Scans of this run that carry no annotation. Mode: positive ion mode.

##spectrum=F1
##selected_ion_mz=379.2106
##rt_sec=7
#m/z|Intensity
149.0211|2
149.0289|7
154.9351|3
172.9460|17
196.9465|16
212.9781|1
213.9637|1
214.9539|100
230.8984|1
232.9656|48
249.0713|5
256.9678|36
257.0006|11
257.9651|5
257.9844|1
258.9451|11
258.9612|26
274.9766|18
275.0098|8
276.9549|12
276.9764|9
294.9637|4
318.9645|17
318.9996|11
319.0131|3
319.1454|4
379.2121|8
//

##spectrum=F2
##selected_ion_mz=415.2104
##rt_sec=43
#m/z|Intensity
119.0855|65
192.8828|3
206.8575|6
232.9568|3
234.9189|3
238.9149|2
250.9607|5
252.9062|3
256.9627|46
274.9751|14
292.8893|13
294.9071|7
303.0862|7
306.9334|6
310.8997|11
312.9274|8
312.9736|6
354.8930|2
354.9096|12
354.9422|4
355.1137|2
371.2326|8
372.9164|6
415.2061|100
//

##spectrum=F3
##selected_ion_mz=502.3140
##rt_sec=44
#m/z|Intensity
88.1119|33
164.9563|3
285.8885|5
293.8980|5
337.8995|1
414.9439|10
415.2010|6
423.8383|3
441.9757|7
502.3171|100
//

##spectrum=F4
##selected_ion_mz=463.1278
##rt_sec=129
#m/z|Intensity
149.0466|12
167.0597|9
207.0312|37
223.0638|46
225.0411|2
267.0009|16
281.0513|100
297.0799|55
299.0662|4
355.0669|32
371.0994|36
463.1252|7
//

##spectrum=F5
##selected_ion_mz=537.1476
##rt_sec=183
#m/z|Intensity
207.0320|3
223.0620|22
266.9093|3
266.9973|21
281.0519|17
312.9137|5
355.0708|83
371.1024|100
372.9391|21
414.9510|4
//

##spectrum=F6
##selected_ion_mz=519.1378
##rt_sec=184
#m/z|Intensity
149.0452|14
204.8584|7
207.0348|7
221.0844|8
222.8700|5
250.8926|8
281.0496|100
299.0612|19
308.9151|24
310.8278|6
326.9662|37
336.9100|9
341.0240|9
346.0464|9
354.8435|7
368.9170|9
396.9526|5
398.9530|7
398.9755|7
399.0012|10
414.9196|10
415.0322|35
415.0470|25
416.9788|27
422.9980|8
435.0782|5
503.1053|57
519.1422|71
//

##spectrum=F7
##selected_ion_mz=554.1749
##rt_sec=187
#m/z|Intensity
73.0489|2
149.0444|1
207.0318|7
223.0631|26
225.0415|3
265.0199|1
266.9992|16
268.9787|2
281.0511|20
285.0093|4
297.0824|7
299.0614|4
315.0916|1
341.0154|3
353.9314|1
355.0688|70
371.1002|100
429.0851|3
445.1247|3
503.1042|1
519.1373|6
537.1497|10
554.1727|23
//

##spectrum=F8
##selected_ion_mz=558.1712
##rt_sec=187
#m/z|Intensity
73.0514|7
207.0309|9
209.0235|6
211.0217|15
223.0631|9
225.0616|26
226.0578|13
266.9958|5
270.9779|11
283.0476|6
283.0540|15
284.9968|7
286.0139|5
356.0680|4
357.0639|34
357.0830|12
358.0760|30
359.0593|4
359.0723|28
372.0988|8
373.0992|100
374.0968|10
374.1066|7
374.1236|4
375.0960|62
523.1481|24
541.1503|32
558.1782|50
//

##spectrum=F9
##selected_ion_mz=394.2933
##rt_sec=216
#m/z|Intensity
71.0914|7
89.0636|8
98.9732|8
149.0237|61
150.0256|30
151.0287|89
152.0339|18
168.0362|16
169.0324|3
187.9190|6
195.1205|100
213.9414|3
229.9267|35
247.9326|13
271.9792|3
273.9262|10
273.9530|14
282.1614|14
359.2895|8
377.2123|28
377.3152|20
377.3342|62
//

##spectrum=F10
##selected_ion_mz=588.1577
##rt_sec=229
#m/z|Intensity
73.0515|3
135.0614|25
326.9641|55
341.0178|1
344.9730|12
403.0303|10
415.0359|67
465.9358|2
477.0521|100
481.0907|14
493.0861|33
553.1200|28
571.1293|26
588.1537|42
//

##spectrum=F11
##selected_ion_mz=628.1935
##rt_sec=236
#m/z|Intensity
73.0480|3
149.0447|2
207.0328|5
223.0632|25
225.0428|3
241.0745|3
266.9989|18
268.9793|2
281.0515|18
285.0102|6
297.0824|8
299.0609|4
341.0176|17
355.0698|90
359.0298|4
371.1013|100
389.1100|2
429.0877|15
445.1193|29
593.1573|8
611.1667|6
628.1932|65
//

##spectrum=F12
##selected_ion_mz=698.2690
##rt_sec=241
#m/z|Intensity
88.0745|2
88.0827|1
88.1131|100
513.8900|3
515.8033|5
515.9669|10
635.8934|3
637.9467|6
698.2690|98
//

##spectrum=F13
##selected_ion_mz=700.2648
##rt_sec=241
#m/z|Intensity
88.1135|35
158.8511|2
515.8643|8
535.8414|15
553.8590|12
577.9229|4
700.2613|100
//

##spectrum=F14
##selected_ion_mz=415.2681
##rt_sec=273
#m/z|Intensity
88.1152|4
190.9017|3
190.9114|4
192.8860|3
206.8568|6
214.9578|12
232.9453|7
234.8907|8
250.9679|6
251.1534|4
252.8976|5
256.9636|14
266.9089|6
270.9460|5
275.0189|6
294.8531|4
294.9070|11
301.1385|4
303.0866|11
303.1392|5
310.9028|4
310.9150|10
312.9330|12
354.9335|16
372.8816|4
397.2864|5
398.2318|12
415.2722|100
//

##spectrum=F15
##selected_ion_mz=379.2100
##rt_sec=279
#m/z|Intensity
127.9017|5
145.9067|9
149.0250|34
154.9315|10
172.9444|25
189.9551|6
196.9428|7
214.9524|100
230.8883|7
232.9628|17
232.9779|5
247.0048|5
256.9684|50
256.9884|13
257.0035|5
257.9737|8
258.9539|43
272.9147|10
274.8908|5
274.9165|5
274.9696|22
274.9911|8
275.0078|16
276.9268|8
276.9667|26
318.9893|6
319.0080|28
360.9824|6
//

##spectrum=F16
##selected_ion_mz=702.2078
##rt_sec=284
#m/z|Intensity
73.0491|1
149.0442|2
207.0314|2
209.0069|1
223.0647|13
266.9991|9
268.9774|1
281.0513|14
285.0144|3
297.0826|10
299.0629|5
315.0967|2
341.0170|22
355.0703|69
359.0265|3
371.1009|56
415.0288|2
429.0886|40
445.1190|40
463.1358|1
519.1329|2
667.1802|11
702.2145|100
//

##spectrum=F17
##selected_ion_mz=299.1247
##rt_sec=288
#m/z|Intensity
56.9021|5
96.9525|13
114.9604|2
130.9396|100
170.9229|8
178.9802|2
186.9992|74
194.9473|2
238.9191|2
243.0650|46
281.0504|58
299.1259|68
//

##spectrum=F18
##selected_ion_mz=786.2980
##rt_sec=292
#m/z|Intensity
100.1102|5
102.1287|15
601.0189|15
613.0200|26
726.1252|8
726.1388|14
786.2996|100
//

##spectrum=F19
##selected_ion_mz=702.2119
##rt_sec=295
#m/z|Intensity
73.0484|2
147.0658|1
149.0446|2
207.0320|3
221.0835|1
223.0628|16
225.0423|2
266.9984|10
268.9778|2
281.0510|17
285.0094|3
297.0819|11
299.0622|4
315.0922|3
341.0173|28
355.0694|72
359.0277|6
371.1008|66
415.0358|1
429.0879|48
445.1187|47
463.1285|2
503.1065|2
519.1384|4
651.1445|2
667.1752|14
685.1842|3
702.2112|100
//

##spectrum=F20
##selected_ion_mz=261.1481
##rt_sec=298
#m/z|Intensity
56.9678|18
82.9997|36
98.9770|100
99.9769|34
116.9935|20
139.9987|22
140.9976|5
158.9946|13
159.9979|42
160.0343|6
177.0081|30
178.0442|12
201.0580|19
220.0640|20
//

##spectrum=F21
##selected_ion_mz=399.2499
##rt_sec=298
#m/z|Intensity
57.0733|1
199.0628|3
256.9635|18
274.9621|6
299.1585|22
338.9699|22
399.2477|100
//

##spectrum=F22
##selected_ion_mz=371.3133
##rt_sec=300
#m/z|Intensity
59.0624|8
59.0693|4
73.0455|3
88.1138|2
88.1211|5
89.0623|3
101.0629|5
111.0414|4
129.0571|12
162.9281|4
166.9514|27
184.9659|2
194.9536|7
202.9677|7
204.1174|7
216.9651|5
248.9350|8
249.0421|16
266.9096|6
266.9915|9
268.2607|19
268.8743|9
268.9775|100
298.9891|27
310.8908|12
354.2278|49
354.3474|7
371.3115|10
//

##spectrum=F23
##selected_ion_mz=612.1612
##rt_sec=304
#m/z|Intensity
207.0332|5
223.0636|13
267.0005|9
281.0529|47
297.0817|30
299.0565|19
355.0666|74
357.0727|8
371.0975|18
595.1458|3
612.1639|100
//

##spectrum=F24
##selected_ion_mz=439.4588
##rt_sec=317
#m/z|Intensity
88.1143|80
89.0609|9
102.1248|5
133.0890|8
150.0289|6
173.0460|6
212.9383|14
212.9610|14
214.9523|91
232.9637|33
234.9060|15
239.1477|55
240.1403|11
256.9709|47
256.9983|23
258.9719|27
272.9099|16
274.9753|46
275.0099|8
318.9770|13
319.0027|7
319.2008|17
337.0129|13
352.3678|9
379.0491|28
379.2287|28
398.2938|32
422.3548|100
//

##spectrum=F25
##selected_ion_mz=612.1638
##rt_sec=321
#m/z|Intensity
207.0321|9
209.0078|1
223.0644|26
225.0434|7
265.0185|2
266.9991|6
281.0505|100
297.0832|66
299.0610|30
355.0699|81
371.1039|5
373.0815|8
595.1356|29
612.1627|75
//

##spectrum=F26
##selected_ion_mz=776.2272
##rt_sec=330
#m/z|Intensity
73.0485|1
147.0690|1
149.0457|1
207.0325|1
221.0847|1
223.0637|7
225.0415|1
267.0009|5
268.9750|1
281.0515|13
285.0089|1
297.0831|6
299.0618|4
326.9672|1
341.0180|13
355.0703|40
359.0286|2
371.1013|38
389.1108|2
415.0352|3
429.0901|19
445.1190|21
503.1073|15
519.1389|5
725.1633|1
741.1943|16
776.2319|100
//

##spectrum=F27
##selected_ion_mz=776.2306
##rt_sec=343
#m/z|Intensity
73.0492|1
147.0665|1
149.0453|1
207.0337|1
221.0821|1
223.0649|6
225.0441|1
266.9996|4
268.9779|1
281.0519|14
285.0092|2
297.0822|5
299.0615|4
315.0923|1
341.0196|11
355.0709|36
359.0289|2
371.1013|39
389.1113|3
415.0387|3
429.0882|20
445.1208|21
503.1055|12
519.1398|5
725.1479|1
741.1934|14
759.1996|1
776.2324|100
//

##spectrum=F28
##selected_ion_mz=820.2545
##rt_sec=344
#m/z|Intensity
59.0618|13
59.0674|15
281.0499|3
355.0633|4
371.0973|15
429.0857|27
430.2363|3
697.9039|8
697.9692|12
758.0248|17
785.3203|13
820.2457|100
//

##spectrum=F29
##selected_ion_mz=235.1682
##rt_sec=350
#m/z|Intensity
95.0535|3
179.1092|15
235.1675|100
//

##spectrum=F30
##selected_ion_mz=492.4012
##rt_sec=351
#m/z|Intensity
102.1281|100
251.0394|5
251.0508|1
299.0141|3
307.1036|3
307.1149|19
362.0132|2
363.1750|28
419.2351|15
457.1868|4
475.2979|38
492.3999|47
//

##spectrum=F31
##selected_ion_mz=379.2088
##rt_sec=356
#m/z|Intensity
149.0234|18
172.9422|19
214.9530|100
256.9670|33
257.0000|3
258.9658|4
274.9822|10
275.0121|8
//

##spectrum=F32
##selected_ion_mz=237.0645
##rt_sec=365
#m/z|Intensity
54.9861|7
88.9403|5
98.9756|100
99.0244|5
116.9688|39
116.9817|19
134.9789|4
158.9968|54
159.0330|29
171.0751|6
177.0350|6
195.0368|80
219.0192|9
219.0547|24
220.1182|7
//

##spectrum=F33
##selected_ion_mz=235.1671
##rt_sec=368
#m/z|Intensity
57.0731|2
179.1048|16
218.1094|24
235.1692|100
//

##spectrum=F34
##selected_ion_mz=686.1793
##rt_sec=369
#m/z|Intensity
73.0468|1
207.0322|4
209.0131|1
223.0629|17
225.0411|2
265.0238|1
266.9981|8
268.9749|1
281.0497|28
285.0100|2
297.0821|13
299.0599|7
341.0176|5
355.0690|94
359.0255|2
371.1013|68
373.0786|5
429.0888|15
445.1201|1
447.0943|4
669.1614|3
686.1815|100
//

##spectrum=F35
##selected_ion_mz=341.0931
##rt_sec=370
#m/z|Intensity
98.9817|4
130.9369|4
152.0653|9
182.0808|2
254.9371|11
324.9852|6
341.0981|100
//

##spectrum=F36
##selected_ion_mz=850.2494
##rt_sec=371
#m/z|Intensity
147.0652|1
149.0444|1
207.0312|1
221.0821|2
223.0629|5
225.0426|1
266.9981|6
268.9778|1
281.0496|13
285.0077|2
297.0818|5
299.0609|3
341.0168|15
355.0694|60
359.0271|3
371.1006|43
389.1126|1
415.0366|2
429.0876|22
445.1189|25
463.1282|1
503.1064|7
519.1376|5
577.1220|4
593.1584|1
799.1776|1
815.2103|21
850.2473|100
//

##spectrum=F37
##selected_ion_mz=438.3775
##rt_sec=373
#m/z|Intensity
88.1158|2
89.0622|19
133.0920|20
151.0931|3
177.1068|10
239.1482|59
256.9607|42
257.9601|26
285.1687|8
290.0261|25
333.9927|31
403.2553|15
421.3571|15
438.3753|100
//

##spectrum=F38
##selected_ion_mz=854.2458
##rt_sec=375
#m/z|Intensity
223.0660|2
281.0504|2
283.0497|3
341.0196|2
343.0161|4
355.0693|9
356.0691|8
357.0682|17
358.0686|6
359.0673|4
371.1007|5
372.1025|6
373.0986|11
374.0974|4
375.0974|4
429.0902|2
430.0921|2
431.0876|6
432.0869|2
433.0847|3
445.1234|3
446.1199|3
447.1191|7
448.1188|3
449.1181|3
505.1083|2
819.2115|14
854.2458|100
//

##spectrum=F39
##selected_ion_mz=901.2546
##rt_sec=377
#m/z|Intensity
69.0454|10
665.0646|5
901.2527|100
//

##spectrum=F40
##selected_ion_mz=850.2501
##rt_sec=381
#m/z|Intensity
149.0407|1
167.0552|1
207.0307|2
221.0832|1
223.0646|2
266.9999|5
281.0534|7
295.1035|1
297.0810|6
299.0601|2
341.0154|12
353.9300|1
355.0684|35
359.0306|2
371.1020|23
389.1349|3
415.0295|1
429.0878|16
445.1185|14
503.1082|6
519.1389|4
577.1204|4
613.9091|1
665.8024|1
799.1646|1
815.2051|13
815.2371|5
850.2466|100
//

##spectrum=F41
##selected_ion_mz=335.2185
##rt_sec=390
#m/z|Intensity
98.9720|13
149.0226|28
256.8845|3
256.9500|8
256.9650|20
256.9779|32
274.9713|21
316.9890|9
335.2177|100
//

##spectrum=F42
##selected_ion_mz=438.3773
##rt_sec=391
#m/z|Intensity
88.1144|4
89.0633|37
133.0874|8
149.0236|14
173.0441|20
229.9071|6
239.1488|94
257.9680|21
290.0307|38
342.0491|14
396.0239|7
397.2885|39
397.2996|37
421.3528|100
//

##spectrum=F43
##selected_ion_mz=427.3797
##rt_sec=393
#m/z|Intensity
102.1242|38
172.9495|100
//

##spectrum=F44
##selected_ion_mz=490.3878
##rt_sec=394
#m/z|Intensity
100.1120|53
149.0211|4
368.8748|10
371.2300|30
490.3844|100
//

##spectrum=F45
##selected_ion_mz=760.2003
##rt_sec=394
#m/z|Intensity
223.0607|4
223.0786|3
281.0510|12
282.0513|1
297.0828|12
326.9715|1
341.0141|13
341.0447|3
355.0680|66
371.1011|33
429.0892|30
445.1233|17
679.9371|4
760.2001|100
//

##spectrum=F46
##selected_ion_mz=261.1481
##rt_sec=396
#m/z|Intensity
56.9688|4
98.9746|94
99.9783|100
116.9855|32
140.0033|63
141.0052|44
160.0010|42
216.1995|7
244.1913|15
//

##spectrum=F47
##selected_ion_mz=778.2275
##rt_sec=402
#m/z|Intensity
223.0631|4
225.0418|1
266.9985|3
281.0542|6
297.0814|4
299.0711|3
341.0186|11
343.0187|2
355.0710|24
356.0724|2
357.0649|3
357.0797|1
371.1022|26
372.1019|2
373.1008|4
429.0882|13
431.0838|4
445.1201|20
446.1272|1
447.1196|4
505.1004|2
519.1386|3
743.2053|6
778.2305|100
//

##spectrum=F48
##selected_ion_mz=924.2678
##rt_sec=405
#m/z|Intensity
207.0316|1
221.0839|2
223.0641|3
266.9996|4
268.9786|1
281.0511|9
285.0095|1
295.1044|1
297.0823|3
299.0618|2
341.0175|13
355.0705|41
359.0284|2
371.1016|38
415.0373|2
429.0890|33
445.1197|24
463.1284|1
503.1068|5
519.1385|5
577.1260|1
593.1551|1
651.1437|2
667.1772|1
873.1987|1
889.2296|20
921.2997|1
924.2684|100
//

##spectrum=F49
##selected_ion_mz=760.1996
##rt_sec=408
#m/z|Intensity
207.0364|1
223.0639|5
225.0407|2
265.0193|1
266.9999|6
268.9868|2
281.0502|6
285.0084|2
297.0846|4
299.0648|3
341.0170|7
353.9432|1
355.0693|52
356.0372|1
359.0279|3
371.0996|60
373.0780|3
429.0908|17
445.1217|15
447.0978|3
760.1959|100
//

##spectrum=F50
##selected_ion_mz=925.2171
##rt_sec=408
#m/z|Intensity
221.0839|5
223.0638|10
267.0002|10
267.9986|4
281.0504|25
282.0516|11
297.0848|7
298.0838|4
299.0614|5
341.0173|30
342.0193|19
355.0703|100
356.0711|65
359.0270|7
360.0291|4
371.1012|86
372.1022|62
415.0356|5
429.0879|73
430.0893|57
445.1188|52
446.1201|49
503.1068|9
504.1064|12
519.1372|8
520.1369|9
652.1428|5
890.2255|72
//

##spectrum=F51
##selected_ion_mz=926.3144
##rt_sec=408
#m/z|Intensity
223.0630|13
266.9993|11
281.0515|24
282.0524|9
283.0491|10
297.0826|10
299.0696|11
341.0170|30
342.0184|14
343.0164|17
355.0697|100
356.0697|53
357.0678|67
371.1018|98
372.1008|51
373.0999|63
429.0891|71
430.0883|43
431.0854|63
445.1193|53
446.1211|31
447.1167|45
503.1116|7
505.1065|11
519.1373|7
521.1343|11
653.1396|7
891.2300|94
//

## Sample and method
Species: Homo sapiens
Sample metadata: run type: standard; material: lipid standards
Study: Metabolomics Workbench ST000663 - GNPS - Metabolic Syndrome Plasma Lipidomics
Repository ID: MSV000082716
